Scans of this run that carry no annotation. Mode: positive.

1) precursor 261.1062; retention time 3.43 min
LARGE [above 25% of base peak]:
261.1053
SMALL [below 25%]:
111.0760 123.0811 168.1594 183.0966 191.0959 201.0336 221.0746 225.1227 225.1495 243.0901 243.1564 243.2779

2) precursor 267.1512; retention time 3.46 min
LARGE [above 25% of base peak]:
267.1523
SMALL [below 25%]:
166.0718 176.1114 178.0324 181.9669 183.0657 192.0406 205.0833 228.0909 231.0815 233.1379 248.1114 250.1054 265.1268

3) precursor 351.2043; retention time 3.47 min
LARGE [above 25% of base peak]:
120.0719 149.0501 173.0630 194.1025 230.1357 250.1316 256.9717 257.0595 263.0138 285.0249 316.1544 333.1111 333.1405 349.1861

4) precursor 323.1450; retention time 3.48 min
LARGE [above 25% of base peak]:
207.1347 323.1443
SMALL [below 25%]:
109.1053 167.0760 209.1379 217.1246 224.1003 229.1422 242.1141 263.1138 267.1305 287.1028 289.0883 303.1326

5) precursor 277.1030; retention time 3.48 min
LARGE [above 25% of base peak]:
277.1005
SMALL [below 25%]:
113.0563 127.0781 163.1037 169.0864 173.1235 178.0743 235.0910 237.8942 241.1793 243.1589 247.0800 275.1262

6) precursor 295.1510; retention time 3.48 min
LARGE [above 25% of base peak]:
295.1490
SMALL [below 25%]:
147.0603 163.0864 168.0678 179.1355 197.0072 259.1645 267.0549 277.1966 278.1766 278.1995 279.1273 279.1874 293.1327

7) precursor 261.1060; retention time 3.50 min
LARGE [above 25% of base peak]:
261.1060
SMALL [below 25%]:
203.0579 209.1134 209.1514 225.1121 225.1360 227.1681 233.0821 242.1745

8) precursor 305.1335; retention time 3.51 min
LARGE [above 25% of base peak]:
305.1335
SMALL [below 25%]:
113.0569 145.1028 163.1458 164.1099 187.1166 199.1335 253.1247 255.1707 258.1362 275.1305 275.2094 286.1355 303.1086

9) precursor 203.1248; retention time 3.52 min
LARGE [above 25% of base peak]:
203.1243
SMALL [below 25%]:
99.0722 111.1162 121.0916 125.0933 134.0569 139.0452 139.1112 157.0961 184.0876 185.1200

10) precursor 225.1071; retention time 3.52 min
LARGE [above 25% of base peak]:
225.1064
SMALL [below 25%]:
99.1224 127.0788 161.0858 165.0659 177.1381 179.1017 189.1284 195.0149 207.0907

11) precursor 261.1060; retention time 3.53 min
LARGE [above 25% of base peak]:
261.1053
SMALL [below 25%]:
107.0571 137.0988 139.0525 160.9458 185.0316 190.0632 193.1225 199.0456 200.0453 209.1437 225.1340 229.0692 245.1163

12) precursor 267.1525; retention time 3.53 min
LARGE [above 25% of base peak]:
193.1607 196.0527 223.1611 232.1327 264.0955 267.1506
SMALL [below 25%]:
117.0501 138.0948 185.1344 209.1901 227.2324 233.1223 238.0540 261.0864

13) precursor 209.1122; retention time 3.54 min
LARGE [above 25% of base peak]:
209.1104
SMALL [below 25%]:
105.0246 127.0760 133.0733 149.0278 149.0585 152.1068 153.0909 173.0187 174.1041 182.0885 191.1171 191.1384

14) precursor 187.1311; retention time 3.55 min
LARGE [above 25% of base peak]:
187.1292
SMALL [below 25%]:
105.0272 107.0834 121.0681 123.0747 123.1140 127.0932 141.1131 144.8569 163.0675 163.0957 163.1127 164.1170 169.1208

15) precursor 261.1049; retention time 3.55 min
LARGE [above 25% of base peak]:
261.1074
SMALL [below 25%]:
158.0621 203.0419 227.0935 227.1599 242.1214

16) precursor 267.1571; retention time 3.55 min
LARGE [above 25% of base peak]:
267.1540
SMALL [below 25%]:
123.0822 125.0852 135.0596 156.0857 173.0862 183.0138 206.1590 207.1292 209.1149 215.0154 227.1209 245.0999 251.1666

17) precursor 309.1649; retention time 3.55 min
LARGE [above 25% of base peak]:
75.0403 95.0806 114.9527 177.0604 187.1069 219.1391 225.0741 231.0847 231.1040 246.0488 286.0912 291.1317 293.1924 307.1111

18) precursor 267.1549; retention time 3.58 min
LARGE [above 25% of base peak]:
267.1556
SMALL [below 25%]:
91.0486 95.0878 121.1038 123.0323 125.0505 125.1000 141.0886 160.9919 170.0513 177.0878 189.1139 233.2281 240.0019

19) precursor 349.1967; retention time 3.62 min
LARGE [above 25% of base peak]:
313.1537 349.1986
SMALL [below 25%]:
107.0855 109.0575 113.0801 167.0697 245.1043 265.0800 273.1167 301.1050 303.1692 308.2328 345.0228 347.1721

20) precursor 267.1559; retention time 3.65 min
LARGE [above 25% of base peak]:
97.0717 163.1066 191.1376 206.0797 233.1358 237.1274 243.0518 249.1281 250.8826 251.1277 261.0946

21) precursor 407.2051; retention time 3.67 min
LARGE [above 25% of base peak]:
233.0751 251.1255 405.1814 407.2087
SMALL [below 25%]:
95.0531 233.1104 237.1584 241.0130 267.0758 267.1723 293.1378 312.2321 337.1913 369.1457

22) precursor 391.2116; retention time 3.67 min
LARGE [above 25% of base peak]:
251.1237 389.1854 389.2369 391.2097
SMALL [below 25%]:
101.0577 107.0494 128.0822 149.0259 181.1312 249.1051 251.0725 277.1140 371.2028 373.2459

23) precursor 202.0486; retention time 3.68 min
LARGE [above 25% of base peak]:
183.1052

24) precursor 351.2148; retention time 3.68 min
LARGE [above 25% of base peak]:
93.0640 181.1244 193.1382 194.9416 207.1331 211.1321 233.1382 249.0377 271.1330 275.1665 291.1252 293.1342 349.1530 349.1920

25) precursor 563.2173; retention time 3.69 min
LARGE [above 25% of base peak]:
249.1179 337.0579 337.1089
SMALL [below 25%]:
159.1085 218.1440 247.1244 251.1216 294.1791 338.1064 355.1691 365.1129 485.2338 543.3859 561.2784

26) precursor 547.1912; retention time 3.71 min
LARGE [above 25% of base peak]:
337.1037
SMALL [below 25%]:
89.0548 119.0352 163.0585 179.1059 233.0763 250.1315 319.1417 335.1288 337.0303 337.9531 338.1091 339.1043 381.1450

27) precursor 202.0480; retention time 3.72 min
LARGE [above 25% of base peak]:
202.0463
SMALL [below 25%]:
155.1378

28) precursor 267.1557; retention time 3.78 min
LARGE [above 25% of base peak]:
267.1543
SMALL [below 25%]:
95.0888 141.0423 155.0733 165.1028 181.0543 207.0154 207.1228 212.0379 233.1175 233.1416 248.1215 249.0825 249.1685

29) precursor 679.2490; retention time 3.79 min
LARGE [above 25% of base peak]:
337.1025 365.1313
SMALL [below 25%]:
335.1757 336.9911 337.0355 337.2073 338.1076 339.0998 365.0515 365.2011 366.0667 366.1342 367.1320 367.1956

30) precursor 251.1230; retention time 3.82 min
LARGE [above 25% of base peak]:
233.1806 251.1215
SMALL [below 25%]:
117.0414 141.0923 193.1610 217.0340 217.1245 245.0769 247.0780

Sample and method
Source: Homo sapiens
Mass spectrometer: maXis
Run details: material: skin swab; clinical group: deceased; treatment: decomposition of donor body outdoors; extract: 80% methanol; method: reverse phase C18, positive ESI, maXis II
Data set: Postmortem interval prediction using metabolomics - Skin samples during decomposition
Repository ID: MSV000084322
